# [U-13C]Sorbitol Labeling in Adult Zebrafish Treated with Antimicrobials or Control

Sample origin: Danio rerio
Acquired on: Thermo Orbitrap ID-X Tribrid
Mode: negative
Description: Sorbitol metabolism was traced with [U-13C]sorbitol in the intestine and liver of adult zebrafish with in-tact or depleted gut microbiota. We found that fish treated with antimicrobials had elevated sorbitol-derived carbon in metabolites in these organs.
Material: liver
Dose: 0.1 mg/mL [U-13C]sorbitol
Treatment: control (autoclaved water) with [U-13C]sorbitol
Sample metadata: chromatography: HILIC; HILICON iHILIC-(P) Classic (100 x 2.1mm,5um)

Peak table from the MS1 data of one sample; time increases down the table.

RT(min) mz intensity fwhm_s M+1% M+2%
0.08 78.959 5.5e4 2 - -
0.08 172.958 1.4e4 2 - -
0.08 287.995 1.3e4 2 - -
0.08 123.068 1.1e4 2 - -
0.08 72.993 1.0e4 2 - -
0.08 194.974 6.0e3 2 - -
0.08 245.984 3.9e3 3 - -
0.08 180.958 3.8e3 2 - -
0.08 97.004 3.3e3 2 - -
0.08 98.036 3.1e3 2 - -
0.09 114.937 8.5e4 3 - -
0.09 174.957 5.4e4 4 - -
0.09 125.900 5.1e4 2 - -
0.09 116.935 2.3e4 3 - -
0.09 147.946 8.3e3 9 - -
0.09 167.938 7.4e3 2 - -
0.09 170.950 5.5e3 3 - -
0.09 80.975 4.7e3 5 - -
0.09 171.958 3.6e3 2 - -
0.09 149.944 3.5e3 9 - -
0.09 396.349 3.2e3 4 23 -
0.09 214.833 3.2e3 2 - -
0.09 232.979 3.1e3 4 - -
0.10 156.991 5.3e4 12 - -
0.10 112.987 1.1e4 4 - -
0.10 295.191 6.7e3 10 16 -
0.10 184.938 4.3e3 5 - -
0.10 109.942 4.0e3 4 - -
0.10 163.985 4.0e3 18 - -
0.11 123.902 9.0e4 7 - -
0.11 68.996 6.7e4 6 - -
0.11 248.973 1.2e4 35 - -
0.11 127.897 5.1e3 8 - -
0.11 139.938 4.1e3 4 - -
0.11 362.970 3.2e3 10 - -
0.12 116.929 1.1e5 11 - -
0.12 194.905 6.8e3 38 - -
0.12 212.979 5.7e3 10 - -
0.12 311.169 3.7e3 15 - -
0.12 325.184 3.1e3 22 25 -
